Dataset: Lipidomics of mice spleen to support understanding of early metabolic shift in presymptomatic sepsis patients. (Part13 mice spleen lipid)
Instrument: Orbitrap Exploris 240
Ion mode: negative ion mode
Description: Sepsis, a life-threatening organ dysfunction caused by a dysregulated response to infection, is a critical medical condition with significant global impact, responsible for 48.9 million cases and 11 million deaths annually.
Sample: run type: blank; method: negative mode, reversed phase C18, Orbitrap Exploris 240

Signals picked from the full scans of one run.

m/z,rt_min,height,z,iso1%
763.576,15.30,2.8e4,1,65
770.797,15.30,2.3e4,-,-
744.663,15.30,2.1e4,-,-
754.693,15.31,2.5e4,-,-
950.433,15.31,2.2e4,-,-
312.875,15.32,2.1e4,-,-
771.685,15.33,2.6e4,-,-
801.692,15.33,2.5e4,-,-
784.704,15.34,5.1e4,-,-
774.674,15.34,3.2e4,-,-
617.227,15.34,2.3e4,-,-
286.922,15.34,2.3e4,-,-
667.857,15.36,2.8e4,-,-
698.797,15.36,2.5e4,-,-
659.825,15.36,2.4e4,-,-
852.691,15.36,2.2e4,-,-
831.564,15.37,2.2e4,-,-
478.922,15.37,2.2e4,-,-
563.834,15.37,2.1e4,-,-
495.847,15.38,2.5e4,-,-
383.189,15.38,2.3e4,-,-
631.820,15.39,2.8e4,-,-
544.184,15.40,2.1e4,-,-
638.828,15.41,2.5e4,-,-
565.834,15.42,2.1e4,-,-
378.275,15.43,2.5e4,-,-
615.844,15.45,2.3e4,-,-
792.790,15.47,2.3e4,-,-
656.814,15.48,3.3e4,-,-
362.874,15.48,2.3e4,-,-
714.653,15.49,3.0e4,-,-
741.673,15.49,2.2e4,-,-
724.682,15.50,3.6e4,1,45
512.878,15.50,2.5e4,-,-
383.143,15.50,2.4e4,-,-
725.813,15.50,2.1e4,-,-
208.977,15.50,2.1e4,-,-
785.701,15.52,4.4e4,-,-
663.844,15.52,2.6e4,-,-
426.848,15.52,2.4e4,-,-
758.679,15.53,4.3e4,1,62
781.685,15.53,2.8e4,-,-
836.697,15.54,3.2e4,-,-
570.841,15.54,2.8e4,-,-
798.722,15.54,2.4e4,-,-
653.811,15.54,2.1e4,-,-
662.830,15.55,3.0e4,-,-
488.828,15.56,2.1e4,-,-
657.827,15.58,2.8e4,-,-
802.816,15.58,2.4e4,-,-
286.862,15.59,2.4e4,-,-
637.832,15.61,2.8e4,-,-
874.613,15.61,2.4e4,-,-
469.870,15.61,2.1e4,-,-
446.103,15.63,2.3e4,-,-
227.967,15.64,2.5e4,-,-
704.811,15.64,2.4e4,-,-
478.390,15.64,2.4e4,-,-
626.253,15.64,2.2e4,-,-
243.947,15.64,2.1e4,-,-
581.526,15.64,2.1e4,-,-
458.866,15.65,2.6e4,-,-
562.823,15.70,3.1e4,-,-
738.698,15.70,2.4e4,-,-
590.823,15.70,2.3e4,-,-
493.853,15.70,2.3e4,-,-
313.164,15.71,2.2e4,-,-
782.723,15.72,3.7e4,-,-
334.898,15.72,2.2e4,-,-
705.820,15.72,2.2e4,-,-
772.694,15.73,2.9e4,-,-
618.845,15.73,2.2e4,-,-
844.802,15.73,2.2e4,-,-
303.913,15.74,2.7e4,-,-
627.804,15.75,2.4e4,-,-
537.857,15.75,2.1e4,-,-
783.727,15.76,2.9e4,-,-
422.230,15.76,2.3e4,-,-
353.200,15.76,2.3e4,-,-
305.927,15.76,2.2e4,-,-
488.827,15.76,2.1e4,-,-
653.813,15.76,2.1e4,-,-
873.611,15.77,3.9e4,-,-
515.114,15.77,2.6e4,-,-
919.708,15.77,2.4e4,-,-
359.875,15.77,2.2e4,-,-
812.733,15.77,2.2e4,-,-
657.828,15.79,2.6e4,-,-
520.837,15.79,2.4e4,-,-
621.860,15.81,2.2e4,-,-
204.957,15.81,2.1e4,-,-
874.613,15.82,2.4e4,-,-
770.797,15.83,3.1e4,-,-
593.854,15.83,2.2e4,-,-
585.827,15.83,2.1e4,-,-
387.876,15.86,2.5e4,-,-
626.253,15.86,2.4e4,-,-
696.861,15.86,2.4e4,-,-
769.705,15.86,2.3e4,-,-
705.821,15.86,2.2e4,-,-
752.713,15.87,4.3e4,-,-
264.934,15.87,2.5e4,-,-
497.846,15.87,2.1e4,-,-
309.895,15.88,2.4e4,-,-
322.904,15.89,3.4e4,-,-
864.727,15.89,3.0e4,1,83
813.732,15.89,2.9e4,-,-
742.685,15.89,2.7e4,-,-
809.718,15.89,2.4e4,-,-
786.711,15.90,3.3e4,1,59
286.922,15.90,2.2e4,-,-
695.792,15.90,2.2e4,-,-
657.828,15.92,2.7e4,-,-
576.174,15.92,2.5e4,-,-
633.821,15.93,2.5e4,-,-
792.789,15.94,2.3e4,-,-
495.109,15.94,2.3e4,-,-
535.289,15.95,2.3e4,-,-
218.934,15.96,2.4e4,-,-
453.867,15.97,2.6e4,-,-
698.797,15.97,2.5e4,-,-
475.175,15.97,2.2e4,-,-
434.862,15.97,2.1e4,-,-
806.626,15.98,4.6e4,-,-
544.184,15.98,2.4e4,-,-
659.825,15.98,2.2e4,-,-
384.862,15.98,2.2e4,-,-
591.838,15.99,2.3e4,-,-
244.888,15.99,2.3e4,-,-
496.832,16.00,2.1e4,-,-
652.801,16.00,2.1e4,-,-
766.729,16.02,3.0e4,-,-
766.785,16.02,2.6e4,-,-
525.866,16.02,2.2e4,-,-
447.920,16.04,2.1e4,-,-
632.806,16.05,2.1e4,-,-
810.756,16.06,2.6e4,1,50
827.747,16.07,2.5e4,-,-
666.842,16.08,4.3e4,-,-
793.803,16.08,2.2e4,-,-
570.839,16.08,2.2e4,-,-
581.527,16.08,2.1e4,-,-
493.112,16.09,2.2e4,-,-
792.861,16.09,2.1e4,-,-
574.849,16.10,3.2e4,-,-
704.812,16.10,2.6e4,-,-
458.866,16.10,2.3e4,-,-
506.861,16.11,3.1e4,-,-
553.873,16.12,2.3e4,-,-
987.698,16.12,2.1e4,1,88
241.946,16.14,2.6e4,-,-
860.776,16.14,2.3e4,-,-
834.772,16.15,2.9e4,-,-
296.951,16.15,2.2e4,-,-
520.838,16.15,2.2e4,-,-
720.788,16.16,2.3e4,-,-
433.872,16.18,2.8e4,-,-
502.850,16.18,2.6e4,-,-
505.137,16.18,2.6e4,-,-
488.887,16.18,2.5e4,-,-
721.799,16.18,2.2e4,-,-
797.736,16.20,2.4e4,-,-
848.734,16.20,2.2e4,-,-
221.903,16.20,2.2e4,-,-
824.771,16.21,4.8e4,-,-
780.745,16.21,3.9e4,1,75
363.942,16.21,2.8e4,-,-
208.977,16.21,2.1e4,-,-
281.950,16.23,2.4e4,-,-
317.892,16.25,3.1e4,-,-
652.802,16.26,2.8e4,-,-
301.863,16.26,2.1e4,-,-
700.795,16.28,2.1e4,-,-
663.845,16.29,2.9e4,-,-
659.825,16.29,2.2e4,-,-
725.815,16.31,3.0e4,-,-
456.132,16.31,2.3e4,-,-
369.904,16.31,2.2e4,-,-
493.112,16.32,2.3e4,-,-
313.054,16.32,2.2e4,-,-
517.112,16.33,2.1e4,-,-
734.829,16.34,3.3e4,-,-
642.836,16.34,2.7e4,-,-
720.790,16.34,2.6e4,-,-
798.806,16.34,2.5e4,-,-
426.848,16.34,2.4e4,-,-
838.786,16.36,3.3e4,-,-
318.937,16.36,3.1e4,-,-
396.891,16.36,2.8e4,-,-
652.801,16.36,2.8e4,-,-
513.169,16.36,2.3e4,-,-
444.105,16.36,2.2e4,-,-
247.983,16.36,2.1e4,-,-
492.361,16.37,4.8e4,-,-
711.838,16.37,2.8e4,-,-
514.164,16.37,2.4e4,-,-
581.527,16.37,2.4e4,-,-
394.175,16.37,2.2e4,-,-
710.825,16.37,2.1e4,-,-
420.841,16.38,3.3e4,-,-
